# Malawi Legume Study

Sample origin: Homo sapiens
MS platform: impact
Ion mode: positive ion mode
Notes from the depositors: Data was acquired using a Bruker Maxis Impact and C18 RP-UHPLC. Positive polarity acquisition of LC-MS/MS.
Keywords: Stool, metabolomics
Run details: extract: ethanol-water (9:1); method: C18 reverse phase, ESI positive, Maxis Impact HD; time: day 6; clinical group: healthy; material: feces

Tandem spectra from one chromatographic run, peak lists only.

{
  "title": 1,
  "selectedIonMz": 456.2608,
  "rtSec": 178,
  "mz": [140.064, 154.097, 155.104, 180.000, 180.104, 284.093, 301.150, 303.174, 304.169, 313.124],
  "intensity": [7, 100, 19, 7, 20, 7, 10, 12, 10, 11]
}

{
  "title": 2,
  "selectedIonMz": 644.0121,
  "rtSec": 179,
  "mz": [222.056, 288.931, 324.060, 508.508, 573.290, 602.038, 640.949, 641.007, 641.269, 644.016],
  "intensity": [4, 4, 5, 4, 4, 8, 4, 11, 4, 100]
}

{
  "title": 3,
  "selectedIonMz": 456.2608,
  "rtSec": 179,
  "mz": [154.031, 154.098, 155.101, 180.104, 228.083, 299.046, 303.180, 332.072, 396.277, 454.214],
  "intensity": [6, 100, 8, 31, 6, 6, 10, 6, 7, 11]
}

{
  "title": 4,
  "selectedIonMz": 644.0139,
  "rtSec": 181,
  "mz": [468.562, 479.577, 504.607, 543.349, 565.064, 597.959, 602.010, 633.036, 641.009, 644.008],
  "intensity": [8, 7, 8, 7, 8, 12, 11, 8, 34, 100]
}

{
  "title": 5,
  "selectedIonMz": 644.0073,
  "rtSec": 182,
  "mz": [152.075, 306.039, 436.075, 464.833, 492.107, 602.042, 622.031, 641.015, 641.498, 644.012],
  "intensity": [6, 6, 6, 6, 6, 6, 16, 7, 8, 100]
}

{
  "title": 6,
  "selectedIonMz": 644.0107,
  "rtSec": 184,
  "mz": [249.919, 405.997, 458.052, 481.135, 512.036, 637.971, 640.996, 641.099, 642.230, 644.014],
  "intensity": [6, 14, 6, 6, 8, 8, 9, 6, 6, 100]
}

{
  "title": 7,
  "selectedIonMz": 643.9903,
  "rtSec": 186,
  "mz": [331.866, 340.204, 428.881, 493.382, 518.982, 526.138, 537.024, 602.038, 637.243, 641.000],
  "intensity": [51, 41, 39, 41, 39, 40, 41, 43, 42, 100]
}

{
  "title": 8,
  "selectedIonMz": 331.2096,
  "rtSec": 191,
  "mz": [105.035, 109.100, 149.062, 253.200, 276.083, 300.165, 313.159, 319.012, 329.193, 331.209],
  "intensity": [3, 3, 10, 3, 3, 4, 4, 5, 13, 100]
}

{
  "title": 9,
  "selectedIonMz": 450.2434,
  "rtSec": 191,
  "mz": [89.059, 90.053, 133.086, 200.105, 210.114, 250.940, 362.046, 402.751, 406.342, 450.244],
  "intensity": [17, 10, 9, 9, 17, 9, 10, 9, 15, 100]
}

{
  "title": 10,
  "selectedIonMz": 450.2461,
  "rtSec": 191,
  "mz": [89.060, 200.037, 211.129, 246.989, 299.940, 439.760, 447.241, 447.738, 448.230, 450.246],
  "intensity": [19, 10, 14, 13, 10, 15, 12, 17, 12, 100]
}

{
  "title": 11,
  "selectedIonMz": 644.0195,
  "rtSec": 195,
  "mz": [120.945, 170.081, 244.114, 324.034, 485.996, 555.442, 558.448, 588.503, 640.998, 641.377],
  "intensity": [69, 73, 80, 78, 100, 75, 92, 71, 84, 94]
}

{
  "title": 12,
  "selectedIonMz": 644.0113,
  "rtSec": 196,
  "mz": [247.944, 312.914, 570.998, 586.002, 602.027, 619.962, 641.326, 641.376, 642.083, 644.009],
  "intensity": [6, 9, 7, 7, 9, 7, 7, 11, 8, 100]
}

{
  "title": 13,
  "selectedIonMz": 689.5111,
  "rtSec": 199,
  "mz": [179.021, 376.015, 404.071, 438.280, 448.447, 453.674, 561.234, 622.013, 640.996, 689.519],
  "intensity": [25, 27, 24, 26, 23, 26, 26, 36, 25, 100]
}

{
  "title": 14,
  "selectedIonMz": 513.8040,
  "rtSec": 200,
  "mz": [197.009, 236.122, 285.037, 286.199, 334.091, 360.051, 401.889, 487.804, 506.801, 508.921],
  "intensity": [75, 77, 75, 71, 100, 96, 69, 77, 90, 71]
}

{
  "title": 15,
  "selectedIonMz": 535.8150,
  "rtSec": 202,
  "mz": [144.081, 230.151, 254.139, 279.128, 345.172, 368.185, 464.236, 502.370, 528.817, 535.812],
  "intensity": [100, 52, 60, 51, 52, 60, 66, 55, 60, 93]
}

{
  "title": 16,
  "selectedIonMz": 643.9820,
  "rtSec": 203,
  "mz": [151.096, 198.096, 287.944, 515.174, 547.035, 577.459, 613.721, 622.036, 641.006, 641.232],
  "intensity": [65, 44, 65, 61, 40, 40, 52, 84, 100, 52]
}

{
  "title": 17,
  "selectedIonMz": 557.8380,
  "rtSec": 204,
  "mz": [89.060, 144.078, 162.059, 210.095, 365.099, 404.970, 419.956, 483.927, 549.323, 549.822],
  "intensity": [93, 100, 50, 53, 51, 63, 54, 50, 94, 56]
}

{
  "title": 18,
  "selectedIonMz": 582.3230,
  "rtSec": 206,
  "mz": [133.088, 254.146, 482.019, 494.004, 497.401, 572.313, 579.310, 579.844, 580.345, 582.323],
  "intensity": [5, 5, 5, 4, 5, 4, 8, 14, 9, 100]
}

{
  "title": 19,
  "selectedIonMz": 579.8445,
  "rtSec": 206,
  "mz": [89.060, 133.084, 216.155, 229.001, 329.027, 337.097, 376.427, 544.056, 558.772, 571.327],
  "intensity": [45, 100, 30, 33, 29, 31, 30, 31, 38, 41]
}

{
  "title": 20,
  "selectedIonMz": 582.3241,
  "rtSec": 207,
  "mz": [133.085, 135.073, 166.089, 261.930, 419.993, 571.329, 579.322, 579.824, 580.349, 582.326],
  "intensity": [19, 10, 15, 9, 10, 11, 18, 15, 11, 100]
}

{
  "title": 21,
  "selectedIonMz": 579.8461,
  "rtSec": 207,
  "mz": [120.080, 166.093, 210.121, 221.136, 254.145, 393.129, 455.209, 461.924, 488.988, 579.847],
  "intensity": [45, 45, 32, 34, 79, 36, 34, 36, 39, 100]
}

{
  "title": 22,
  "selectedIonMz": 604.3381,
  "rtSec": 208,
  "mz": [133.089, 144.081, 231.172, 240.941, 293.111, 511.496, 582.301, 593.279, 594.363, 604.336],
  "intensity": [13, 7, 7, 8, 9, 8, 9, 8, 8, 100]
}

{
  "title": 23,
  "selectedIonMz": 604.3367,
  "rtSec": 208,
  "mz": [133.085, 177.112, 254.150, 276.162, 593.342, 594.356, 601.326, 601.861, 602.356, 604.335],
  "intensity": [6, 9, 8, 7, 9, 6, 9, 18, 28, 100]
}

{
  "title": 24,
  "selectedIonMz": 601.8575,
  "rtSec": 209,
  "mz": [89.060, 133.085, 174.073, 251.130, 254.147, 339.219, 511.028, 530.597, 593.354, 599.192],
  "intensity": [76, 38, 33, 58, 100, 33, 38, 33, 48, 48]
}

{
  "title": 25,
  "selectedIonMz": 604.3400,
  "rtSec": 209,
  "mz": [89.062, 166.096, 175.095, 188.085, 232.138, 268.108, 593.848, 601.320, 602.360, 604.339],
  "intensity": [15, 16, 10, 9, 10, 9, 13, 9, 10, 100]
}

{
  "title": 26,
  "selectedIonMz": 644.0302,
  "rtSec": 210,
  "mz": [203.066, 233.145, 299.149, 350.389, 385.911, 498.241, 602.011, 640.331, 640.990, 641.510],
  "intensity": [69, 94, 69, 83, 71, 77, 94, 71, 100, 96]
}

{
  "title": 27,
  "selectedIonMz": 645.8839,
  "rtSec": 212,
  "mz": [89.058, 200.113, 221.144, 301.124, 329.175, 413.849, 573.390, 637.876, 643.433, 644.005],
  "intensity": [8, 8, 7, 6, 6, 6, 7, 16, 9, 100]
}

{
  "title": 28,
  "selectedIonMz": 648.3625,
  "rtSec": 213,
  "mz": [177.111, 320.017, 337.108, 390.016, 468.813, 539.997, 638.370, 645.028, 645.884, 648.363],
  "intensity": [19, 12, 27, 15, 12, 12, 12, 20, 22, 100]
}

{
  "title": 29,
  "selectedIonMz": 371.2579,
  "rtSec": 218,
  "mz": [120.081, 157.099, 197.133, 348.007, 353.250, 354.257, 358.016, 360.010, 369.228, 371.257],
  "intensity": [27, 35, 26, 47, 100, 30, 55, 35, 33, 75]
}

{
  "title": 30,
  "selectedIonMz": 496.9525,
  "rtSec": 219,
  "mz": [89.059, 133.082, 144.066, 210.044, 313.277, 332.199, 441.232, 469.199, 489.239, 496.947],
  "intensity": [100, 71, 54, 66, 54, 62, 68, 82, 68, 58]
}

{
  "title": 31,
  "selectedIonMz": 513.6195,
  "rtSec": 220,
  "mz": [166.096, 212.972, 221.116, 234.807, 261.001, 333.184, 511.283, 511.601, 511.947, 513.623],
  "intensity": [25, 16, 17, 19, 14, 14, 18, 21, 63, 100]
}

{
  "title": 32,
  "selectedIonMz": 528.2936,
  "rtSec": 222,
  "mz": [144.075, 199.130, 233.071, 241.079, 252.074, 265.825, 525.954, 526.293, 526.608, 528.297],
  "intensity": [25, 13, 13, 11, 14, 13, 38, 27, 13, 100]
}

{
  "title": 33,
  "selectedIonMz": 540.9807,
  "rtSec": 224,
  "mz": [89.060, 133.085, 166.090, 180.099, 188.100, 190.098, 210.115, 369.057, 371.089, 389.315],
  "intensity": [100, 88, 52, 52, 68, 57, 55, 50, 52, 44]
}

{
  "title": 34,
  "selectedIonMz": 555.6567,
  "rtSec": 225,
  "mz": [89.060, 133.085, 166.092, 188.106, 210.122, 235.089, 263.144, 267.202, 359.226, 409.827],
  "intensity": [49, 100, 72, 44, 48, 48, 53, 47, 46, 44]
}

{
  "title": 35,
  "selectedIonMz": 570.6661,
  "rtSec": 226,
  "mz": [89.061, 133.086, 144.083, 146.091, 166.094, 188.104, 221.136, 233.066, 320.681, 545.215],
  "intensity": [65, 100, 46, 48, 48, 62, 51, 51, 46, 48]
}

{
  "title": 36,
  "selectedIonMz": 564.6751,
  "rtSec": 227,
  "mz": [87.046, 89.061, 102.068, 124.081, 133.086, 146.094, 155.100, 177.112, 199.126, 221.138],
  "intensity": [21, 81, 27, 21, 100, 35, 26, 65, 47, 29]
}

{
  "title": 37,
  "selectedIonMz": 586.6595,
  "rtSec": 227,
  "mz": [136.075, 164.075, 177.110, 343.087, 343.165, 344.164, 579.675, 584.653, 584.994, 586.657],
  "intensity": [4, 9, 5, 4, 100, 5, 4, 7, 14, 40]
}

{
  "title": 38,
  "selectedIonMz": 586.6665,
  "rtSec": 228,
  "mz": [89.061, 124.082, 133.085, 144.080, 177.109, 232.132, 254.145, 343.167, 579.673, 586.659],
  "intensity": [20, 5, 16, 5, 14, 10, 5, 100, 5, 19]
}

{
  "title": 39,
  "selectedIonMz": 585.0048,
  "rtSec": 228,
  "mz": [89.060, 131.069, 133.087, 146.090, 155.100, 166.092, 177.114, 188.107, 254.142, 276.159],
  "intensity": [100, 17, 54, 18, 20, 40, 21, 43, 41, 28]
}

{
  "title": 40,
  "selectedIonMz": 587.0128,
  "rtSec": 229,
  "mz": [89.061, 133.086, 144.079, 164.070, 166.091, 177.108, 221.144, 343.165, 344.171, 466.236],
  "intensity": [9, 21, 10, 10, 16, 6, 6, 100, 11, 8]
}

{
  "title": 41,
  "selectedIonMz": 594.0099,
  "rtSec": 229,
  "mz": [89.060, 133.085, 155.099, 177.112, 221.141, 343.164, 344.169, 345.175, 591.318, 592.327],
  "intensity": [16, 16, 11, 13, 8, 100, 22, 7, 47, 28]
}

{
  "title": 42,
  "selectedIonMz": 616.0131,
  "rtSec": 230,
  "mz": [133.084, 177.113, 185.950, 243.940, 247.933, 287.946, 393.969, 477.987, 540.005, 616.014],
  "intensity": [30, 40, 27, 32, 32, 46, 32, 31, 29, 100]
}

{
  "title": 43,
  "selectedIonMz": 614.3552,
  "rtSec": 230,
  "mz": [89.060, 133.083, 144.078, 155.100, 166.089, 177.112, 181.105, 199.129, 221.140, 614.347],
  "intensity": [100, 45, 49, 29, 32, 61, 35, 38, 42, 76]
}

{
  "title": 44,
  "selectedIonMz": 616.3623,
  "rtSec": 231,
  "mz": [89.059, 177.114, 188.107, 210.121, 245.936, 265.943, 351.960, 393.970, 540.011, 558.012],
  "intensity": [61, 42, 43, 41, 46, 41, 43, 58, 100, 43]
}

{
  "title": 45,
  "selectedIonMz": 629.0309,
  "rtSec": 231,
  "mz": [89.060, 133.087, 144.079, 177.108, 188.100, 207.054, 221.132, 254.145, 465.493, 629.035],
  "intensity": [94, 84, 56, 42, 54, 53, 62, 46, 43, 100]
}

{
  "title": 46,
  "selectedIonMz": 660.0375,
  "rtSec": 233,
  "mz": [87.044, 89.058, 133.087, 144.078, 177.110, 210.116, 221.137, 265.161, 658.368, 660.032],
  "intensity": [18, 20, 90, 25, 31, 18, 17, 19, 42, 100]
}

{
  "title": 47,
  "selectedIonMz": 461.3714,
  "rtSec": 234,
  "mz": [149.134, 190.127, 227.146, 258.979, 324.091, 375.944, 428.286, 444.351, 445.412, 461.377],
  "intensity": [10, 11, 14, 10, 10, 12, 13, 17, 11, 100]
}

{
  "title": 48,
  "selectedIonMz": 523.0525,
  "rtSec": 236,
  "mz": [80.055, 89.060, 102.067, 124.080, 133.087, 144.077, 146.093, 177.113, 210.116, 523.045],
  "intensity": [22, 85, 29, 54, 100, 20, 26, 43, 23, 39]
}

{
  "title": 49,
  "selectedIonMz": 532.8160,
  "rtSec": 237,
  "mz": [87.047, 89.059, 102.068, 124.080, 133.085, 144.078, 166.093, 168.105, 177.112, 221.142],
  "intensity": [39, 68, 39, 27, 100, 39, 57, 26, 68, 40]
}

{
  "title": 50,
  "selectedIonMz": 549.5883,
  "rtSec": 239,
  "mz": [89.060, 102.070, 124.082, 133.088, 146.093, 155.100, 177.112, 188.106, 199.125, 232.133],
  "intensity": [80, 19, 63, 100, 43, 24, 67, 43, 38, 18]
}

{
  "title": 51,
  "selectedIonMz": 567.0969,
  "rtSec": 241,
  "mz": [80.055, 87.047, 89.061, 102.067, 124.081, 133.087, 155.100, 177.112, 199.128, 221.136],
  "intensity": [19, 15, 56, 29, 29, 100, 35, 56, 24, 25]
}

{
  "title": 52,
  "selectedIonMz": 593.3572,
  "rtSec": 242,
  "mz": [89.058, 124.080, 133.086, 155.099, 166.088, 177.112, 188.104, 343.167, 344.174, 591.321],
  "intensity": [47, 29, 66, 14, 15, 73, 17, 100, 17, 28]
}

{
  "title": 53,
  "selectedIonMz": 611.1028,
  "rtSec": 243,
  "mz": [87.043, 89.060, 102.068, 124.081, 133.086, 144.077, 177.112, 210.116, 221.140, 611.094],
  "intensity": [26, 93, 27, 33, 100, 20, 74, 20, 35, 31]
}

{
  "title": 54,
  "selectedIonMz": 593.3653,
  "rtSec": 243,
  "mz": [80.054, 89.060, 124.081, 133.085, 177.111, 343.166, 344.168, 345.175, 466.233, 591.318],
  "intensity": [15, 31, 27, 57, 46, 100, 34, 17, 15, 58]
}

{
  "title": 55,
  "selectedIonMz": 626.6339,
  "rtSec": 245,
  "mz": [80.054, 89.060, 133.087, 146.093, 166.089, 177.113, 199.127, 221.140, 623.032, 624.036],
  "intensity": [8, 17, 35, 12, 11, 18, 9, 9, 100, 30]
}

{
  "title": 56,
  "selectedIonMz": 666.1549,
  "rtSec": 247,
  "mz": [89.060, 124.081, 133.086, 146.093, 155.099, 168.106, 177.113, 199.127, 221.138, 243.152],
  "intensity": [75, 19, 100, 23, 30, 16, 78, 18, 35, 17]
}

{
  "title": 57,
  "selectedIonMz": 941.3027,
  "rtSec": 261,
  "mz": [87.042, 89.059, 102.067, 117.090, 124.078, 133.085, 146.094, 177.109, 221.135, 265.159],
  "intensity": [23, 92, 23, 21, 29, 100, 21, 65, 56, 33]
}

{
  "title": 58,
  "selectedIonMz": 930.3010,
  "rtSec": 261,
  "mz": [87.042, 89.059, 102.066, 133.084, 146.091, 168.107, 177.110, 221.145, 243.143, 265.162],
  "intensity": [19, 67, 29, 100, 36, 21, 74, 22, 21, 52]
}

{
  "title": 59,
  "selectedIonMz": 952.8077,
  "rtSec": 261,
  "mz": [89.059, 124.080, 133.083, 146.092, 155.098, 177.110, 221.137, 950.798, 951.042, 952.801],
  "intensity": [69, 23, 100, 26, 22, 84, 36, 27, 23, 31]
}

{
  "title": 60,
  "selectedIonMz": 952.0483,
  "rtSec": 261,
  "mz": [87.044, 89.059, 124.080, 133.084, 144.077, 177.110, 221.136, 243.149, 265.157, 950.067],
  "intensity": [30, 100, 23, 95, 23, 75, 28, 28, 32, 28]
}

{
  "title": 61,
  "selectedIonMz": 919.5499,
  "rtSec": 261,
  "mz": [87.043, 89.059, 113.059, 117.091, 124.079, 133.084, 155.098, 177.110, 221.137, 265.160],
  "intensity": [27, 100, 18, 28, 46, 99, 19, 75, 44, 52]
}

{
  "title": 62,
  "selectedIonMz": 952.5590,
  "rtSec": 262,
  "mz": [87.042, 89.058, 124.078, 133.083, 155.096, 175.095, 177.110, 221.131, 243.149, 265.156],
  "intensity": [20, 88, 18, 100, 25, 24, 61, 25, 15, 19]
}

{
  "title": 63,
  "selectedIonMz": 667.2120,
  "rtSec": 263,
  "mz": [80.053, 89.058, 102.066, 124.078, 133.083, 146.091, 155.096, 168.104, 177.109, 221.134],
  "intensity": [20, 86, 27, 38, 100, 31, 22, 21, 75, 25]
}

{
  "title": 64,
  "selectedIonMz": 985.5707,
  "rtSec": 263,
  "mz": [89.058, 131.068, 133.083, 146.088, 155.099, 177.108, 221.134, 265.163, 266.163, 441.263],
  "intensity": [58, 13, 100, 11, 12, 48, 14, 12, 13, 11]
}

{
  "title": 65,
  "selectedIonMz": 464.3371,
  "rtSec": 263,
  "mz": [89.059, 133.083, 137.062, 168.110, 210.119, 217.118, 230.290, 316.148, 391.290, 464.340],
  "intensity": [19, 15, 10, 36, 8, 7, 11, 8, 21, 100]
}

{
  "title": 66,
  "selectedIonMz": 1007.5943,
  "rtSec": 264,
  "mz": [87.041, 89.057, 102.066, 133.084, 177.111, 188.099, 265.165, 320.178, 631.143, 1005.090],
  "intensity": [18, 71, 24, 100, 32, 16, 22, 17, 20, 28]
}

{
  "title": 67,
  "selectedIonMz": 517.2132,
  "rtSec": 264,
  "mz": [80.054, 89.059, 102.066, 124.079, 133.085, 142.937, 146.091, 155.097, 177.110, 221.134],
  "intensity": [46, 79, 37, 43, 100, 19, 20, 22, 46, 17]
}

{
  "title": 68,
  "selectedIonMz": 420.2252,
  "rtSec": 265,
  "mz": [101.059, 130.063, 133.083, 166.084, 180.102, 291.161, 295.142, 296.146, 304.164, 418.267],
  "intensity": [12, 57, 14, 46, 23, 14, 100, 33, 14, 11]
}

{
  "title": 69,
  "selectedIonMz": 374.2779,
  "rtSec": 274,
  "mz": [145.101, 199.149, 213.165, 227.180, 239.180, 245.153, 337.251, 355.264, 356.268, 374.276],
  "intensity": [5, 7, 6, 6, 10, 8, 6, 100, 31, 9]
}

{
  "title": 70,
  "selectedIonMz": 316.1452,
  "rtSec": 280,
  "mz": [124.077, 149.064, 180.102, 181.105, 204.030, 222.046, 224.058, 240.054, 242.066, 303.171],
  "intensity": [15, 16, 100, 13, 7, 7, 9, 31, 6, 25]
}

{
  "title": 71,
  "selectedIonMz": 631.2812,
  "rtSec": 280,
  "mz": [133.088, 222.043, 240.056, 303.171, 347.129, 348.137, 365.138, 401.136, 506.198, 631.277],
  "intensity": [13, 14, 16, 12, 30, 12, 62, 17, 15, 100]
}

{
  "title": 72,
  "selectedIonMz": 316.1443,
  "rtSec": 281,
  "mz": [124.078, 138.093, 149.061, 180.103, 214.075, 222.043, 240.054, 258.065, 303.167, 304.172],
  "intensity": [23, 13, 36, 100, 10, 13, 41, 27, 30, 9]
}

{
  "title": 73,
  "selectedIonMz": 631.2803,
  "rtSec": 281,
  "mz": [133.086, 155.097, 177.114, 180.101, 240.054, 258.070, 347.127, 365.141, 401.141, 631.283],
  "intensity": [11, 14, 13, 15, 16, 11, 42, 44, 14, 100]
}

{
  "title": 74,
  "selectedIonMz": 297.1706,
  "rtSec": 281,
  "mz": [124.076, 125.084, 126.090, 127.092, 131.072, 154.077, 166.087, 180.103, 235.130, 271.146],
  "intensity": [16, 29, 23, 13, 29, 27, 100, 74, 50, 12]
}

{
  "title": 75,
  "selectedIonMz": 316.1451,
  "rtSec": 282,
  "mz": [121.089, 124.077, 149.059, 166.085, 180.102, 240.053, 258.071, 303.167, 304.174, 316.148],
  "intensity": [12, 24, 67, 12, 100, 55, 24, 44, 9, 13]
}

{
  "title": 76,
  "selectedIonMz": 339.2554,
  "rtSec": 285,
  "mz": [155.086, 181.114, 229.114, 303.171, 317.144, 318.044, 336.743, 337.105, 337.236, 339.259],
  "intensity": [5, 6, 5, 9, 5, 7, 7, 100, 10, 21]
}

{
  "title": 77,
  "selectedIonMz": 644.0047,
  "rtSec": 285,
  "mz": [89.057, 133.086, 146.099, 155.101, 199.129, 221.143, 342.169, 641.007, 641.738, 644.008],
  "intensity": [11, 27, 19, 27, 22, 15, 11, 15, 18, 100]
}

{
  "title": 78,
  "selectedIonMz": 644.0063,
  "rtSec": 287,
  "mz": [89.062, 146.097, 177.112, 210.118, 254.144, 301.196, 486.084, 588.990, 641.018, 644.012],
  "intensity": [13, 7, 14, 8, 10, 8, 9, 7, 7, 100]
}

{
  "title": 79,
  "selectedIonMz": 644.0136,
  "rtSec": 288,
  "mz": [89.061, 103.070, 117.089, 124.083, 133.089, 146.092, 177.109, 308.987, 640.993, 644.014],
  "intensity": [9, 5, 7, 9, 9, 9, 13, 6, 8, 100]
}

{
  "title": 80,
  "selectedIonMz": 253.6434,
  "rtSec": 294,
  "mz": [131.081, 145.066, 145.101, 187.098, 210.131, 213.078, 224.126, 232.928, 233.134, 242.133],
  "intensity": [5, 5, 9, 5, 8, 5, 100, 5, 37, 15]
}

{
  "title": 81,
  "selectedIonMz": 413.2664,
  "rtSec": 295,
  "mz": [147.081, 172.893, 207.016, 221.917, 271.230, 295.241, 345.014, 373.277, 405.268, 413.266],
  "intensity": [6, 6, 6, 7, 14, 6, 6, 8, 6, 100]
}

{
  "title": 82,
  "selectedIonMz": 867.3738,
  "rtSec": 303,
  "mz": [437.193, 438.197, 446.284, 453.099, 453.166, 454.171, 455.164, 512.459, 864.444, 864.970],
  "intensity": [14, 5, 4, 4, 100, 44, 21, 4, 4, 4]
}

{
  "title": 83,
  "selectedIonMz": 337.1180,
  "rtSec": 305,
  "mz": [80.948, 152.153, 175.026, 178.095, 198.086, 305.084, 306.129, 312.861, 329.168, 335.207],
  "intensity": [63, 65, 54, 100, 54, 67, 62, 54, 56, 56]
}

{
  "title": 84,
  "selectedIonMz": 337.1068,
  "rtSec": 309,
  "mz": [84.959, 136.934, 239.013, 276.246, 301.255, 312.176, 319.226, 335.078, 335.227, 337.104],
  "intensity": [8, 7, 7, 6, 6, 7, 5, 6, 12, 100]
}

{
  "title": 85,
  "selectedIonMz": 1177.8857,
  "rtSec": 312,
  "mz": [195.140, 215.181, 339.268, 357.279, 358.283, 359.285, 375.290, 785.592, 786.600, 787.593],
  "intensity": [2, 2, 3, 100, 24, 4, 12, 31, 20, 4]
}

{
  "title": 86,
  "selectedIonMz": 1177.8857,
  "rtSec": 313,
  "mz": [189.164, 339.268, 357.281, 358.282, 375.291, 783.301, 785.593, 786.603, 787.540, 787.601],
  "intensity": [5, 7, 100, 23, 10, 5, 19, 29, 4, 7]
}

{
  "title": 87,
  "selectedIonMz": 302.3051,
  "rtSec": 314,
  "mz": [88.079, 124.086, 149.014, 152.066, 167.100, 169.016, 262.994, 282.029, 284.207, 300.301],
  "intensity": [86, 69, 74, 94, 100, 91, 69, 97, 89, 69]
}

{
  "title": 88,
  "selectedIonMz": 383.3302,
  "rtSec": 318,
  "mz": [95.087, 147.119, 161.014, 175.146, 273.220, 365.326, 366.323, 367.291, 370.018, 383.327],
  "intensity": [15, 21, 11, 9, 10, 20, 16, 12, 10, 100]
}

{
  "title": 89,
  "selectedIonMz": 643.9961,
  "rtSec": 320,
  "mz": [133.085, 160.062, 186.123, 259.988, 303.177, 348.999, 448.264, 526.811, 530.139, 616.692],
  "intensity": [100, 39, 37, 39, 38, 55, 41, 55, 35, 35]
}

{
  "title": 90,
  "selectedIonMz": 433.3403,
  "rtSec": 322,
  "mz": [173.129, 183.096, 194.880, 300.102, 359.219, 396.270, 397.310, 400.008, 408.085, 433.339],
  "intensity": [6, 6, 6, 6, 10, 7, 6, 6, 6, 100]
}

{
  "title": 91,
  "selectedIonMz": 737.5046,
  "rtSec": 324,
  "mz": [133.086, 184.072, 195.006, 222.026, 550.993, 598.513, 646.779, 674.027, 700.036, 737.502],
  "intensity": [4, 6, 5, 4, 5, 5, 4, 5, 4, 100]
}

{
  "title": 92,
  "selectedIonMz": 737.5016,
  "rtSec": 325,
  "mz": [117.092, 184.077, 201.157, 274.248, 290.825, 320.894, 377.126, 588.547, 629.495, 737.501],
  "intensity": [4, 3, 3, 2, 3, 2, 2, 3, 2, 100]
}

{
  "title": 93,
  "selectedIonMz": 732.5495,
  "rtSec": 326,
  "mz": [115.079, 117.090, 184.074, 228.002, 265.853, 286.927, 441.157, 689.035, 731.019, 732.554],
  "intensity": [46, 100, 34, 29, 30, 31, 40, 30, 30, 52]
}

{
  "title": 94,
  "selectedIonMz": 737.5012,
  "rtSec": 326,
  "mz": [146.100, 244.157, 271.999, 371.218, 529.753, 530.283, 621.734, 667.065, 728.281, 737.503],
  "intensity": [3, 2, 2, 3, 2, 2, 2, 3, 3, 100]
}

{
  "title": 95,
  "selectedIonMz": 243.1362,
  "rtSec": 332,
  "mz": [125.133, 150.133, 178.998, 201.141, 202.092, 228.981, 240.054, 243.137],
  "intensity": [5, 5, 5, 5, 5, 4, 5, 100]
}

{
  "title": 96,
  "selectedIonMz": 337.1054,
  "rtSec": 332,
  "mz": [112.987, 151.099, 155.985, 178.010, 292.132, 312.069, 318.045, 335.144, 335.221, 337.106],
  "intensity": [4, 4, 4, 5, 5, 4, 5, 6, 8, 100]
}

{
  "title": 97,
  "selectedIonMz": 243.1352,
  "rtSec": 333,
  "mz": [126.025, 133.905, 172.949, 181.038, 183.061, 202.070, 220.973, 229.974, 237.048, 243.136],
  "intensity": [8, 9, 6, 8, 7, 9, 10, 9, 7, 100]
}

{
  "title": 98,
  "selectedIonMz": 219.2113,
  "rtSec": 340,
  "mz": [107.085, 119.015, 121.101, 121.955, 123.118, 162.864, 183.113, 209.069, 217.077, 219.213],
  "intensity": [15, 10, 15, 13, 23, 13, 10, 13, 31, 100]
}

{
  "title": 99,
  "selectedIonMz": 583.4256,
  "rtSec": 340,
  "mz": [293.175, 299.133, 311.152, 311.189, 312.190, 329.200, 330.198, 347.209, 348.216, 583.426],
  "intensity": [5, 4, 5, 76, 12, 100, 16, 54, 8, 77]
}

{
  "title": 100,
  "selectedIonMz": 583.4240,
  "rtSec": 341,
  "mz": [109.100, 164.923, 287.088, 293.172, 311.191, 329.201, 330.203, 347.206, 457.305, 583.427],
  "intensity": [13, 19, 12, 11, 35, 100, 17, 29, 10, 64]
}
